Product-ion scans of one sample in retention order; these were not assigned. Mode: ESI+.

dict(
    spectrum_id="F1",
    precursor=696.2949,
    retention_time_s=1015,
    mass=np.array([109.0296, 187.0626, 207.0673, 245.1383, 301.0720, 352.1967, 415.9623, 423.0759, 446.2177, 459.1201, 471.1064, 508.7347, 508.7795, 673.1640]),
    relInt=np.array([72, 52, 65, 52, 53, 50, 50, 100, 72, 52, 55, 51, 54, 59])
)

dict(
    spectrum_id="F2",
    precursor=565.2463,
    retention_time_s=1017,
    mass=np.array([137.0618, 159.0503, 172.1785, 177.0564, 187.1200, 201.0585, 223.1256, 297.1933, 345.0203, 371.1071, 430.1532, 498.9619, 524.4250, 563.0734]),
    relInt=np.array([51, 55, 51, 50, 50, 51, 56, 53, 63, 68, 50, 57, 65, 100])
)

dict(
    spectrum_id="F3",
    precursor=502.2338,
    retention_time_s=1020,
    mass=np.array([209.0843, 223.1287, 238.1050, 271.0638, 295.0782, 321.9901, 340.0492, 390.8463, 397.4841, 412.8488, 453.1660, 476.2182, 494.1136, 502.2326]),
    relInt=np.array([34, 31, 36, 43, 31, 34, 37, 32, 37, 34, 35, 32, 34, 100])
)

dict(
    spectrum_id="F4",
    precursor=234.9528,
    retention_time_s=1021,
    mass=np.array([129.0397, 139.9831, 170.1306, 179.9822, 185.0336, 187.0329, 191.9445, 198.9251, 200.9454, 205.1028, 212.9209, 212.9440, 216.9411, 234.9516]),
    relInt=np.array([29, 28, 31, 29, 26, 28, 33, 27, 27, 27, 28, 28, 56, 100])
)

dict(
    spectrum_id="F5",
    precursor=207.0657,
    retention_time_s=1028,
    mass=np.array([116.9359, 131.0654, 140.0609, 147.0499, 165.1096, 166.9594, 168.1210, 170.9622, 173.9500, 178.9087, 182.0482, 184.9707, 186.9488, 191.9476]),
    relInt=np.array([44, 40, 40, 42, 47, 76, 48, 40, 51, 43, 52, 100, 48, 48])
)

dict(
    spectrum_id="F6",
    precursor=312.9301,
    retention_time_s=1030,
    mass=np.array([144.0505, 146.0819, 182.0965, 231.0047, 254.0589, 258.8937, 276.9120, 283.0338, 286.9095, 292.1099, 294.9190, 299.9290, 300.8839, 312.9276]),
    relInt=np.array([38, 42, 40, 46, 48, 73, 49, 40, 47, 39, 100, 46, 41, 82])
)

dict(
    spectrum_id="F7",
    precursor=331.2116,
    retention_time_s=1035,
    mass=np.array([169.9881, 181.0480, 184.0211, 187.8909, 191.0351, 217.8863, 219.0181, 221.9300, 269.9154, 272.0173, 299.9118, 303.1070, 317.8988, 329.1899]),
    relInt=np.array([70, 73, 85, 73, 70, 70, 68, 84, 68, 75, 85, 100, 85, 70])
)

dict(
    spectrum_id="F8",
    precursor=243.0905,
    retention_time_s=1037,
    mass=np.array([123.0315, 135.0388, 140.0020, 145.0755, 170.0514, 172.0880, 173.0853, 198.0612, 199.1023, 205.9155, 214.1271, 215.1236, 224.1191, 243.0903]),
    relInt=np.array([38, 34, 48, 60, 34, 36, 34, 34, 42, 41, 38, 53, 39, 100])
)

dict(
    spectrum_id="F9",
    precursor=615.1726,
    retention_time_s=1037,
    mass=np.array([146.0818, 151.0417, 205.0346, 232.1276, 358.2244, 379.0523, 417.2004, 437.7187, 471.9135, 474.1369, 516.3987, 517.8415, 551.9694, 615.1724]),
    relInt=np.array([36, 28, 30, 29, 28, 31, 32, 28, 29, 28, 44, 32, 30, 100])
)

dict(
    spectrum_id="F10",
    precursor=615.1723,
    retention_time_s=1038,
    mass=np.array([195.0654, 210.1207, 240.9459, 268.0330, 271.0240, 333.7951, 344.9850, 395.1238, 453.1231, 515.6888, 546.1526, 575.5851, 583.8410, 615.1655]),
    relInt=np.array([34, 38, 37, 43, 35, 40, 33, 33, 34, 36, 35, 38, 34, 100])
)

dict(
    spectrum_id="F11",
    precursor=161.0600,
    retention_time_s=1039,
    mass=np.array([101.0312, 106.9614, 115.9704, 119.9665, 124.9493, 125.1361, 131.0493, 133.0996, 136.9918, 137.0174, 140.0560, 149.0511, 151.9547, 156.9701]),
    relInt=np.array([77, 68, 88, 72, 80, 22, 54, 78, 100, 86, 86, 72, 23, 77])
)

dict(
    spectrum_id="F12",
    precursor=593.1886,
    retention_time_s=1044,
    mass=np.array([219.0210, 281.1697, 285.0765, 285.1390, 286.0803, 315.0504, 370.9002, 419.8534, 460.6825, 495.1441, 502.4735, 548.6194, 579.2274, 589.8690]),
    relInt=np.array([26, 28, 100, 36, 31, 28, 25, 35, 27, 26, 28, 29, 25, 26])
)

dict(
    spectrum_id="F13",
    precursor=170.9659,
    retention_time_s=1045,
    mass=np.array([104.9042, 115.0554, 126.9875, 130.0084, 133.9792, 134.9412, 136.9687, 151.9965, 154.9533, 164.0582, 165.0555, 168.1106, 168.9601, 170.9645]),
    relInt=np.array([46, 36, 41, 86, 48, 100, 41, 36, 48, 35, 37, 48, 46, 60])
)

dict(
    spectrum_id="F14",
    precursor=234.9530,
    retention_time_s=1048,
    mass=np.array([155.9278, 157.0549, 166.9339, 171.9358, 173.1454, 198.0071, 198.9302, 200.9398, 203.0826, 212.0888, 213.9321, 216.9461, 221.7966, 234.9502]),
    relInt=np.array([17, 18, 16, 16, 18, 19, 34, 22, 18, 17, 16, 17, 19, 100])
)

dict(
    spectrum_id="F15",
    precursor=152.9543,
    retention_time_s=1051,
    mass=np.array([95.8671, 97.9563, 114.0356, 115.9681, 116.9296, 120.9839, 131.0562, 134.9455, 139.0059, 141.0464, 141.1291, 142.9758, 143.0852, 152.9576]),
    relInt=np.array([52, 62, 47, 54, 100, 67, 59, 98, 56, 64, 84, 46, 68, 48])
)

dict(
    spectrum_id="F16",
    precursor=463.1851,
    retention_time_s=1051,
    mass=np.array([136.0669, 201.0441, 269.9149, 271.0574, 287.0396, 291.8887, 325.3103, 336.0811, 382.8423, 417.1125, 426.1281, 436.9115, 461.1648, 463.1873]),
    relInt=np.array([43, 34, 33, 50, 35, 35, 32, 32, 34, 35, 34, 34, 41, 100])
)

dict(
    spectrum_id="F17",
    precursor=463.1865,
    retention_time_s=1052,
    mass=np.array([122.1000, 177.0562, 182.0534, 201.1739, 236.8237, 290.9075, 295.0848, 350.8690, 388.8903, 402.1328, 416.9890, 428.2000, 442.1154, 463.1859]),
    relInt=np.array([27, 30, 28, 31, 29, 28, 29, 38, 32, 31, 27, 29, 33, 100])
)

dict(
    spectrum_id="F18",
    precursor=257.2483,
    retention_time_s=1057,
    mass=np.array([85.9397, 96.0873, 126.0189, 141.1859, 160.9650, 216.9326, 223.9315, 226.0946, 226.9238, 234.9447, 235.0306, 236.9469, 248.9383, 257.2473]),
    relInt=np.array([19, 19, 19, 21, 22, 34, 21, 19, 21, 100, 19, 46, 19, 45])
)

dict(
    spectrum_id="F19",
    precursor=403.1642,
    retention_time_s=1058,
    mass=np.array([130.0359, 156.0719, 176.0707, 222.9207, 231.1408, 243.0129, 264.8484, 264.9390, 269.0665, 280.9830, 283.1241, 349.1092, 370.8543, 403.1637]),
    relInt=np.array([33, 32, 40, 35, 34, 31, 31, 34, 31, 34, 32, 47, 34, 100])
)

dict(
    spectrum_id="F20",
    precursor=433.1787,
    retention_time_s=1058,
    mass=np.array([177.0575, 181.0517, 256.9456, 259.9448, 300.0840, 325.8704, 368.8743, 397.1946, 398.3688, 408.1622, 414.8557, 423.8427, 425.7097, 428.1550]),
    relInt=np.array([100, 74, 84, 74, 86, 80, 87, 87, 80, 84, 93, 77, 77, 79])
)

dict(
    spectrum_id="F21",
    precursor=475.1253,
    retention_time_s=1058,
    mass=np.array([127.0436, 165.1300, 170.0348, 177.1253, 244.9204, 247.0291, 261.0298, 266.0571, 271.0600, 373.8787, 380.3676, 391.4323, 397.1867, 413.0711]),
    relInt=np.array([18, 17, 17, 18, 22, 16, 16, 16, 100, 17, 17, 16, 17, 21])
)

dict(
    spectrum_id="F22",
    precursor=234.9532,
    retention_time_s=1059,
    mass=np.array([118.9232, 123.0403, 173.0591, 173.1088, 174.0863, 179.0229, 192.0934, 198.9288, 199.0721, 200.9433, 215.1148, 216.9374, 217.9126, 234.9504]),
    relInt=np.array([31, 27, 26, 26, 33, 26, 29, 89, 29, 51, 30, 33, 26, 100])
)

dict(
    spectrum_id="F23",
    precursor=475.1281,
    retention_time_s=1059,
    mass=np.array([133.0676, 150.0241, 153.0183, 165.1273, 209.0842, 223.0899, 243.0631, 271.0592, 279.2422, 302.1028, 335.8952, 378.1518, 432.8593, 475.1291]),
    relInt=np.array([31, 26, 39, 25, 24, 27, 24, 100, 24, 27, 24, 27, 30, 32])
)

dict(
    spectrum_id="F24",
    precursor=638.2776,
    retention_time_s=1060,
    mass=np.array([169.0557, 175.0380, 182.0588, 207.0646, 339.0521, 387.1058, 394.2389, 407.1460, 408.9861, 438.8761, 444.0496, 447.2449, 464.8692, 605.7853]),
    relInt=np.array([21, 55, 21, 100, 22, 29, 22, 22, 21, 23, 21, 25, 28, 21])
)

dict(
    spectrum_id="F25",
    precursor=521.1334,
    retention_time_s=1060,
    mass=np.array([137.0616, 207.0613, 273.0739, 318.2068, 481.0933, 498.4917, 499.2397, 500.7444, 507.4939, 507.9963, 508.2443, 509.2446, 509.7303, 515.5576]),
    relInt=np.array([22, 26, 70, 30, 32, 58, 32, 23, 31, 24, 100, 46, 35, 23])
)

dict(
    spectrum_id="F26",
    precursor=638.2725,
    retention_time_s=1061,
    mass=np.array([175.0383, 207.0636, 208.0677, 267.2063, 335.0206, 415.4994, 549.1731, 550.1197, 551.1838, 557.0502, 591.0765, 616.7504, 635.3063, 635.3723]),
    relInt=np.array([44, 100, 36, 20, 29, 21, 23, 23, 20, 20, 27, 23, 21, 21])
)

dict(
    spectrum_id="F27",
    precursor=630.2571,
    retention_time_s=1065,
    mass=np.array([131.0835, 146.0578, 203.0316, 325.1095, 380.2394, 421.1094, 471.7017, 498.1935, 539.8544, 547.4319, 589.1783, 600.3004, 613.2393, 627.1676]),
    relInt=np.array([89, 92, 77, 77, 92, 87, 100, 89, 97, 89, 92, 82, 82, 95])
)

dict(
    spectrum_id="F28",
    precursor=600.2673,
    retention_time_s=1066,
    mass=np.array([184.9337, 213.1795, 245.1104, 337.1090, 365.6599, 375.0489, 381.1090, 397.0442, 403.1628, 404.1605, 428.9499, 446.7239, 522.6551, 576.2399]),
    relInt=np.array([17, 18, 18, 19, 18, 19, 18, 19, 100, 28, 22, 19, 18, 18])
)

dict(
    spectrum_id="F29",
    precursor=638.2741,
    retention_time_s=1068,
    mass=np.array([133.0501, 175.0412, 207.0641, 225.0770, 240.0609, 241.0728, 321.0882, 381.0743, 499.8065, 504.2407, 624.2772, 624.7908, 629.7432, 638.2712]),
    relInt=np.array([37, 27, 100, 34, 54, 28, 27, 38, 25, 27, 30, 29, 30, 38])
)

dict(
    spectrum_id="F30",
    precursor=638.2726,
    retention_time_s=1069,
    mass=np.array([147.0739, 169.0790, 176.0495, 178.0388, 207.0660, 261.0276, 321.1268, 387.1156, 482.8862, 514.8314, 599.5405, 601.8414, 636.2377, 638.2665]),
    relInt=np.array([33, 31, 29, 32, 100, 30, 34, 34, 33, 33, 30, 36, 45, 94])
)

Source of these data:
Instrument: maXis
Study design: Mass spectrometry of mouse samples from a maternal immune stimulation model of autism. Samples cover feces, intestine, cecum, brain and serum, plus plant feed and control runs.
Material: plant feed
Run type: medium control
Dose: 8 mg per 100 uL
Project: Autism MIA mouse model 20140808
MassIVE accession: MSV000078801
